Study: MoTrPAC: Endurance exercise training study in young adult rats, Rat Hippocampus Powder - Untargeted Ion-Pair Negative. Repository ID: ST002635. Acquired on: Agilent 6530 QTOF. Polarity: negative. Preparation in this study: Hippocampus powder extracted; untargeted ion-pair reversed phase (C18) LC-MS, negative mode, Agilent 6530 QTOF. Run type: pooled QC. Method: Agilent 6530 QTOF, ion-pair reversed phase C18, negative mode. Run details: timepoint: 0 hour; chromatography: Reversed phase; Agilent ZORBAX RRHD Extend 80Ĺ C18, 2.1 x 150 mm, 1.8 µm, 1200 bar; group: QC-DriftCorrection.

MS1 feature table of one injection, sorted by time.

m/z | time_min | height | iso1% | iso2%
526.297 | 15.24 | 4.2e3 | 40 | -
801.236 | 15.24 | 2.8e3 | - | -
607.337 | 15.24 | 2.6e3 | 29 | -
568.325 | 15.24 | 2.5e3 | - | -
544.281 | 15.24 | 2.5e3 | 36 | -
716.257 | 15.24 | 2.4e3 | 36 | -
432.218 | 15.24 | 2.3e3 | - | -
971.188 | 15.24 | 1.7e3 | - | -
758.347 | 15.24 | 1.7e3 | - | -
779.413 | 15.24 | 1.3e3 | - | -
493.338 | 15.24 | 1.2e3 | - | -
472.003 | 15.24 | 1.1e3 | - | -
629.321 | 15.24 | 1.1e3 | - | -
1008.223 | 15.25 | 4.8e3 | - | -
527.337 | 15.25 | 4.4e3 | - | -
670.394 | 15.25 | 3.6e3 | 40 | -
560.300 | 15.25 | 3.3e3 | - | -
458.349 | 15.25 | 3.1e3 | 31 | -
648.250 | 15.25 | 3.0e3 | 28 | -
999.641 | 15.25 | 2.9e3 | - | -
543.325 | 15.25 | 2.9e3 | - | -
389.309 | 15.25 | 2.8e3 | - | -
1189.665 | 15.25 | 2.7e3 | - | -
1093.200 | 15.25 | 2.5e3 | 36 | -
886.213 | 15.25 | 2.3e3 | - | -
301.218 | 15.25 | 2.2e3 | - | -
733.228 | 15.25 | 2.1e3 | - | -
1178.178 | 15.25 | 2.0e3 | - | -
540.350 | 15.25 | 2.0e3 | - | -
656.832 | 15.25 | 1.9e3 | - | -
549.320 | 15.25 | 1.8e3 | - | -
750.317 | 15.25 | 1.8e3 | - | -
631.339 | 15.25 | 1.7e3 | 45 | -
628.360 | 15.25 | 1.6e3 | - | -
469.285 | 15.25 | 1.6e3 | - | -
1033.988 | 15.25 | 1.4e3 | - | -
398.328 | 15.25 | 1.3e3 | - | -
161.093 | 15.25 | 1.3e3 | - | -
818.204 | 15.25 | 1.3e3 | - | -
461.365 | 15.25 | 1.2e3 | - | -
566.502 | 15.25 | 1.1e3 | - | -
543.367 | 15.25 | 1.1e3 | - | -
1104.685 | 15.27 | 5.7e3 | 58 | -
923.247 | 15.27 | 4.8e3 | 38 | -
684.409 | 15.27 | 4.7e3 | 41 | -
481.330 | 15.27 | 2.8e3 | - | -
461.290 | 15.27 | 2.5e3 | - | -
747.346 | 15.27 | 2.1e3 | - | -
460.283 | 15.27 | 1.9e3 | - | -
482.336 | 15.27 | 1.8e3 | - | -
513.310 | 15.27 | 1.6e3 | - | -
772.363 | 15.27 | 1.6e3 | - | -
1101.706 | 15.27 | 1.3e3 | - | -
744.369 | 15.27 | 1.2e3 | - | -
835.294 | 15.27 | 1.1e3 | - | -
474.976 | 15.27 | 1.1e3 | - | -
1163.647 | 15.29 | 5.1e3 | 69 | 24
362.194 | 15.29 | 2.9e3 | - | -
613.289 | 15.29 | 2.7e3 | 35 | -
798.563 | 15.29 | 2.1e3 | - | -
652.382 | 15.29 | 1.9e3 | 34 | -
1160.675 | 15.29 | 1.4e3 | - | -
1041.633 | 15.29 | 1.3e3 | - | -
956.654 | 15.29 | 1.3e3 | - | -
444.197 | 15.29 | 1.1e3 | - | -
534.282 | 15.30 | 3.8e3 | - | -
1004.338 | 15.30 | 3.8e3 | 45 | 29
1075.691 | 15.30 | 3.7e3 | 75 | -
633.353 | 15.30 | 3.0e3 | 29 | -
528.474 | 15.30 | 2.7e3 | - | -
359.221 | 15.30 | 2.7e3 | - | -
622.234 | 15.30 | 2.5e3 | - | -
1117.566 | 15.30 | 1.8e3 | - | -
707.210 | 15.30 | 1.8e3 | - | -
1126.619 | 15.30 | 1.5e3 | - | -
616.286 | 15.30 | 1.5e3 | - | -
720.396 | 15.30 | 1.3e3 | - | -
792.189 | 15.30 | 1.3e3 | - | -
540.333 | 15.32 | 3.5e3 | 34 | -
950.387 | 15.32 | 3.0e3 | 53 | -
1023.644 | 15.32 | 2.9e3 | 48 | 36
1032.590 | 15.32 | 2.7e3 | 79 | -
394.181 | 15.32 | 2.0e3 | - | -
1019.648 | 15.32 | 1.8e3 | 64 | -
806.501 | 15.32 | 1.8e3 | - | -
655.492 | 15.32 | 1.7e3 | - | -
857.526 | 15.32 | 1.5e3 | - | -
800.354 | 15.32 | 1.3e3 | - | -
472.232 | 15.32 | 1.2e3 | - | -
141.017 | 15.32 | 1.1e3 | - | -
1026.317 | 15.32 | 1.1e3 | - | -
970.134 | 15.34 | 5.1e3 | 28 | -
724.302 | 15.34 | 4.0e3 | 42 | -
605.479 | 15.34 | 3.7e3 | - | -
1131.680 | 15.34 | 3.4e3 | 59 | 32
143.992 | 15.34 | 3.2e3 | - | -
309.205 | 15.34 | 2.9e3 | - | -
312.178 | 15.34 | 2.9e3 | - | -
809.279 | 15.34 | 2.7e3 | - | -
804.537 | 15.34 | 2.3e3 | - | -
807.507 | 15.34 | 2.2e3 | - | -
803.330 | 15.34 | 1.9e3 | - | -
351.221 | 15.34 | 1.7e3 | - | -
391.209 | 15.34 | 1.4e3 | - | -
820.517 | 15.34 | 1.4e3 | 77 | -
532.300 | 15.34 | 1.4e3 | - | -
888.304 | 15.34 | 1.1e3 | - | -
476.186 | 15.34 | 1.1e3 | - | -
718.353 | 15.35 | 4.9e3 | 42 | -
806.305 | 15.35 | 2.4e3 | 31 | -
644.307 | 15.35 | 2.2e3 | - | -
1034.609 | 15.35 | 1.9e3 | - | -
979.698 | 15.35 | 1.5e3 | - | -
987.609 | 15.35 | 1.3e3 | 69 | -
608.359 | 15.35 | 1.3e3 | - | -
1031.636 | 15.35 | 1.3e3 | - | -
891.283 | 15.35 | 1.2e3 | - | -
894.256 | 15.35 | 1.2e3 | - | -
1045.665 | 15.37 | 3.8e3 | 64 | -
484.364 | 15.37 | 2.7e3 | 40 | -
946.555 | 15.37 | 2.4e3 | - | -
990.586 | 15.37 | 2.2e3 | 62 | -
485.282 | 15.37 | 2.0e3 | 29 | -
1152.627 | 15.37 | 2.0e3 | 44 | -
943.585 | 15.37 | 1.9e3 | 68 | -
982.670 | 15.37 | 1.9e3 | - | -
487.340 | 15.37 | 1.4e3 | - | -
572.317 | 15.39 | 5.3e3 | 26 | -
1067.186 | 15.39 | 4.9e3 | 29 | -
1152.163 | 15.39 | 4.2e3 | 36 | -
1030.353 | 15.39 | 3.9e3 | 59 | 23
321.211 | 15.39 | 2.6e3 | - | -
902.533 | 15.39 | 2.4e3 | 77 | -
1067.650 | 15.39 | 2.2e3 | 62 | -
569.344 | 15.39 | 2.1e3 | - | -
713.400 | 15.39 | 1.9e3 | 38 | -
742.271 | 15.39 | 1.7e3 | - | -
827.247 | 15.39 | 1.5e3 | - | -
699.385 | 15.39 | 1.3e3 | - | -
900.561 | 15.39 | 1.2e3 | - | -
148.970 | 15.39 | 1.2e3 | - | -
973.627 | 15.40 | 4.7e3 | 56 | 18
811.506 | 15.40 | 2.4e3 | - | -
855.532 | 15.40 | 2.3e3 | - | -
1058.604 | 15.40 | 2.1e3 | - | -
906.564 | 15.40 | 2.1e3 | 44 | -
858.503 | 15.40 | 2.0e3 | - | -
1143.585 | 15.40 | 1.7e3 | 45 | -
678.397 | 15.40 | 1.6e3 | - | -
570.337 | 15.40 | 1.4e3 | - | -
1052.334 | 15.40 | 1.4e3 | - | -
767.478 | 15.40 | 1.3e3 | - | -
683.388 | 15.40 | 1.2e3 | - | -
680.413 | 15.40 | 1.1e3 | - | -
648.250 | 15.42 | 3.4e3 | 45 | -
733.226 | 15.42 | 2.4e3 | - | -
818.203 | 15.42 | 2.3e3 | 35 | -
903.588 | 15.42 | 2.3e3 | - | -
1080.676 | 15.42 | 2.2e3 | - | -
561.300 | 15.42 | 1.6e3 | - | -
1169.596 | 15.42 | 1.6e3 | - | -
903.181 | 15.42 | 1.5e3 | - | -
1073.134 | 15.42 | 1.5e3 | - | -
684.395 | 15.42 | 1.3e3 | - | -
421.235 | 15.42 | 1.2e3 | - | -
387.026 | 15.42 | 1.1e3 | - | -
999.643 | 15.44 | 5.0e3 | 57 | -
421.292 | 15.44 | 3.8e3 | - | -
748.550 | 15.44 | 3.6e3 | 58 | -
747.343 | 15.44 | 2.9e3 | 31 | -
1084.618 | 15.44 | 2.6e3 | 59 | -
1101.711 | 15.44 | 2.3e3 | 69 | -
815.535 | 15.44 | 2.1e3 | 39 | -
750.319 | 15.44 | 2.0e3 | 41 | -
1049.664 | 15.44 | 2.0e3 | - | -
552.334 | 15.44 | 2.0e3 | - | -
435.252 | 15.44 | 1.9e3 | - | -
744.369 | 15.44 | 1.8e3 | - | -
1165.652 | 15.44 | 1.5e3 | - | -
860.563 | 15.44 | 1.4e3 | - | -
988.158 | 15.44 | 1.4e3 | - | -
1071.681 | 15.44 | 1.3e3 | - | -
835.295 | 15.44 | 1.3e3 | - | -
818.512 | 15.44 | 1.3e3 | - | -
715.367 | 15.44 | 1.1e3 | - | -
1189.662 | 15.45 | 5.5e3 | 58 | 19
1093.201 | 15.45 | 4.4e3 | 36 | 17
729.384 | 15.45 | 3.2e3 | 45 | -
631.494 | 15.45 | 2.5e3 | - | -
613.285 | 15.45 | 2.3e3 | - | -
529.426 | 15.45 | 2.2e3 | - | -
506.324 | 15.45 | 2.1e3 | - | -
395.249 | 15.45 | 2.0e3 | - | -
771.508 | 15.45 | 1.1e3 | - | -
1008.224 | 15.47 | 5.5e3 | 38 | 15
335.220 | 15.47 | 5.4e3 | 18 | -
338.195 | 15.47 | 5.1e3 | - | -
1178.181 | 15.47 | 3.4e3 | 40 | -
633.353 | 15.47 | 3.0e3 | 50 | -
502.199 | 15.47 | 1.6e3 | - | -
907.544 | 15.47 | 1.4e3 | 45 | -
727.483 | 15.47 | 1.2e3 | - | -
499.227 | 15.47 | 1.1e3 | - | -
494.214 | 15.49 | 4.8e3 | 29 | -
603.440 | 15.49 | 4.2e3 | 60 | -
511.305 | 15.49 | 3.9e3 | - | -
821.434 | 15.49 | 2.6e3 | 50 | -
420.198 | 15.49 | 2.3e3 | - | -
630.377 | 15.49 | 2.3e3 | - | -
933.558 | 15.49 | 2.2e3 | 53 | -
507.441 | 15.49 | 1.9e3 | - | -
930.582 | 15.49 | 1.7e3 | - | -
509.145 | 15.49 | 1.7e3 | - | -
573.243 | 15.49 | 1.3e3 | - | -
765.393 | 15.49 | 1.1e3 | - | -
655.472 | 15.50 | 5.4e3 | 55 | -
984.150 | 15.50 | 4.3e3 | 40 | -
491.240 | 15.50 | 3.5e3 | - | -
497.188 | 15.50 | 2.8e3 | 25 | -
576.218 | 15.50 | 2.0e3 | - | -
1120.668 | 15.50 | 1.5e3 | - | -
769.275 | 15.52 | 5.2e3 | 31 | -
681.321 | 15.52 | 2.9e3 | - | -
681.371 | 15.52 | 2.7e3 | - | -
725.325 | 15.52 | 2.6e3 | - | -
439.275 | 15.52 | 1.6e3 | - | -
949.536 | 15.52 | 1.2e3 | - | -
578.348 | 15.52 | 1.1e3 | - | -
854.252 | 15.54 | 3.6e3 | 38 | -
939.230 | 15.54 | 3.1e3 | - | -
608.321 | 15.54 | 2.4e3 | - | -
1024.208 | 15.54 | 2.0e3 | - | -
1109.184 | 15.54 | 1.4e3 | - | -
707.390 | 15.54 | 1.4e3 | 58 | -
1194.164 | 15.54 | 1.2e3 | - | -
484.276 | 15.54 | 1.1e3 | - | -
653.454 | 15.55 | 4.4e3 | 64 | -
606.239 | 15.55 | 3.1e3 | - | -
579.439 | 15.55 | 2.2e3 | - | -
518.287 | 15.55 | 1.7e3 | - | -
654.363 | 15.55 | 1.7e3 | - | -
925.539 | 15.55 | 1.7e3 | - | -
738.429 | 15.55 | 1.3e3 | - | -
537.320 | 15.55 | 1.3e3 | - | -
527.326 | 15.55 | 1.2e3 | - | -
521.261 | 15.57 | 5.1e3 | 32 | -
470.258 | 15.57 | 4.0e3 | - | -
447.309 | 15.57 | 3.4e3 | - | -
691.216 | 15.57 | 3.0e3 | 30 | -
776.193 | 15.57 | 3.0e3 | 39 | -
762.504 | 15.57 | 2.5e3 | - | -
946.149 | 15.57 | 1.8e3 | - | -
743.445 | 15.57 | 1.8e3 | - | -
861.171 | 15.57 | 1.7e3 | - | -
883.544 | 15.57 | 1.4e3 | - | -
1116.104 | 15.57 | 1.3e3 | - | -
1031.127 | 15.57 | 1.2e3 | - | -
799.411 | 15.59 | 4.3e3 | 51 | -
558.260 | 15.59 | 3.4e3 | 28 | -
1040.655 | 15.59 | 3.2e3 | 66 | -
637.192 | 15.59 | 2.1e3 | - | -
487.141 | 15.59 | 1.7e3 | - | -
884.389 | 15.59 | 1.3e3 | - | -
726.392 | 15.59 | 1.2e3 | 74 | -
994.535 | 15.59 | 1.2e3 | - | -
796.436 | 15.60 | 5.1e3 | 45 | -
485.144 | 15.60 | 4.4e3 | - | -
552.217 | 15.60 | 4.4e3 | 32 | -
555.190 | 15.60 | 3.9e3 | 23 | -
549.242 | 15.60 | 3.8e3 | 38 | -
1037.679 | 15.60 | 2.7e3 | 69 | -
558.166 | 15.60 | 2.7e3 | - | -
634.219 | 15.60 | 2.3e3 | 27 | -
640.169 | 15.60 | 2.1e3 | - | -
801.214 | 15.60 | 2.0e3 | - | -
339.205 | 15.60 | 1.9e3 | 29 | -
782.570 | 15.60 | 1.8e3 | - | -
643.144 | 15.60 | 1.7e3 | - | -
793.460 | 15.60 | 1.6e3 | - | -
881.417 | 15.60 | 1.5e3 | - | -
909.555 | 15.60 | 1.4e3 | 78 | -
939.522 | 15.60 | 1.2e3 | - | -
650.365 | 15.60 | 1.1e3 | - | -
609.277 | 15.62 | 4.7e3 | 30 | -
631.256 | 15.62 | 3.5e3 | - | -
716.236 | 15.62 | 2.7e3 | - | -
541.326 | 15.62 | 2.0e3 | - | -
886.194 | 15.62 | 1.5e3 | - | -
971.867 | 15.62 | 1.4e3 | 78 | 41
471.260 | 15.62 | 1.3e3 | - | -
610.359 | 15.62 | 1.1e3 | - | -
542.322 | 15.62 | 1.1e3 | - | -
788.520 | 15.64 | 4.8e3 | 59 | -
390.268 | 15.64 | 4.8e3 | 30 | -
873.504 | 15.64 | 2.0e3 | 65 | -
812.585 | 15.64 | 1.9e3 | 49 | -
520.312 | 15.64 | 1.4e3 | - | -
511.304 | 15.65 | 4.0e3 | - | -
690.431 | 15.65 | 2.8e3 | - | -
687.458 | 15.65 | 2.8e3 | - | -
711.284 | 15.65 | 1.6e3 | - | -
609.351 | 15.65 | 1.5e3 | - | -
958.636 | 15.65 | 1.4e3 | - | -
1057.142 | 15.67 | 5.3e3 | 27 | -
1142.120 | 15.67 | 4.6e3 | 35 | -
947.585 | 15.67 | 3.7e3 | 63 | 25
568.359 | 15.67 | 3.7e3 | - | -
1032.565 | 15.67 | 3.5e3 | 60 | -
1117.543 | 15.67 | 3.3e3 | 43 | 18
629.280 | 15.67 | 3.1e3 | - | -
800.575 | 15.67 | 1.9e3 | 45 | -
595.318 | 15.67 | 1.6e3 | - | -
826.274 | 15.67 | 1.5e3 | 45 | -
907.679 | 15.67 | 1.2e3 | - | -
561.355 | 15.67 | 1.2e3 | - | -
983.648 | 15.67 | 1.2e3 | - | -
708.308 | 15.67 | 1.2e3 | - | -
764.526 | 15.69 | 4.8e3 | 55 | -
626.306 | 15.69 | 2.2e3 | - | -
461.144 | 15.69 | 2.1e3 | - | -
849.501 | 15.69 | 1.9e3 | 58 | -
774.566 | 15.69 | 1.8e3 | 46 | -
846.522 | 15.69 | 1.6e3 | - | -
589.389 | 15.69 | 1.5e3 | - | -
947.862 | 15.69 | 1.2e3 | 93 | -
616.169 | 15.69 | 1.1e3 | - | -
613.193 | 15.69 | 1.1e3 | - | -
389.296 | 15.70 | 5.6e3 | - | -
663.458 | 15.70 | 4.5e3 | 47 | -
666.434 | 15.70 | 4.1e3 | 42 | -
609.521 | 15.70 | 3.6e3 | 50 | -
634.340 | 15.70 | 3.0e3 | - | -
449.189 | 15.70 | 2.9e3 | - | -
528.217 | 15.70 | 2.5e3 | - | -
883.672 | 15.70 | 2.2e3 | 55 | -
564.366 | 15.70 | 2.1e3 | - | -
525.243 | 15.70 | 1.9e3 | - | -
130.944 | 15.70 | 1.8e3 | - | -
748.437 | 15.70 | 1.7e3 | - | -
531.190 | 15.70 | 1.6e3 | - | -
543.440 | 15.70 | 1.6e3 | - | -
610.220 | 15.70 | 1.3e3 | - | -
534.167 | 15.70 | 1.2e3 | - | -
739.417 | 15.70 | 1.1e3 | - | -
567.342 | 15.72 | 4.5e3 | - | -
241.217 | 15.72 | 1.4e3 | - | -
924.526 | 15.72 | 1.2e3 | - | -
998.167 | 15.74 | 3.6e3 | 42 | -
438.300 | 15.74 | 1.5e3 | - | -
626.347 | 15.75 | 3.0e3 | - | -
631.470 | 15.75 | 1.3e3 | - | -
826.786 | 15.77 | 5.6e3 | - | -
414.227 | 15.77 | 2.5e3 | - | -
411.252 | 15.77 | 2.1e3 | - | -
931.522 | 15.77 | 1.3e3 | - | -
384.310 | 15.77 | 1.2e3 | - | -
911.765 | 15.78 | 4.9e3 | - | -
805.440 | 15.78 | 4.9e3 | 35 | 22
480.310 | 15.78 | 4.1e3 | - | -
621.336 | 15.78 | 2.2e3 | - | -
627.431 | 15.78 | 1.6e3 | 56 | -
923.525 | 15.78 | 1.6e3 | - | -
597.352 | 15.78 | 1.5e3 | - | -
628.323 | 15.78 | 1.4e3 | - | -
565.287 | 15.78 | 1.1e3 | - | -
755.306 | 15.80 | 3.8e3 | - | -
540.366 | 15.80 | 3.8e3 | 38 | -
952.403 | 15.80 | 3.0e3 | 44 | -
671.331 | 15.80 | 1.9e3 | - | -
396.146 | 15.80 | 1.3e3 | - | -
798.274 | 15.80 | 1.2e3 | - | -
883.251 | 15.80 | 1.2e3 | - | -
670.330 | 15.82 | 5.0e3 | 30 | 14
925.262 | 15.82 | 3.8e3 | 38 | -
664.381 | 15.82 | 1.9e3 | - | -
465.319 | 15.82 | 1.8e3 | - | -
771.443 | 15.82 | 1.3e3 | - | -
556.341 | 15.82 | 1.1e3 | - | -
415.307 | 15.83 | 4.3e3 | 29 | -
840.285 | 15.83 | 4.1e3 | 43 | -
464.313 | 15.83 | 2.9e3 | - | -
267.233 | 15.83 | 1.6e3 | - | -
596.356 | 15.87 | 2.7e3 | 47 | 29
905.513 | 15.87 | 1.2e3 | 61 | -
578.348 | 15.87 | 1.1e3 | - | -
506.325 | 15.88 | 2.5e3 | - | -
610.373 | 15.88 | 2.5e3 | - | -
1032.367 | 15.88 | 1.7e3 | 73 | -
390.303 | 15.88 | 1.2e3 | - | -
569.358 | 15.90 | 5.5e3 | 32 | -
566.382 | 15.90 | 2.9e3 | 53 | -
701.400 | 15.90 | 2.6e3 | 47 | -
877.498 | 15.90 | 1.8e3 | 89 | 29
698.425 | 15.90 | 1.5e3 | - | -
931.532 | 15.90 | 1.4e3 | - | -
495.300 | 15.90 | 1.3e3 | - | -
898.505 | 15.90 | 1.2e3 | 64 | -
947.525 | 15.90 | 1.1e3 | - | -
824.290 | 15.90 | 1.1e3 | - | -
739.312 | 15.90 | 1.1e3 | - | -
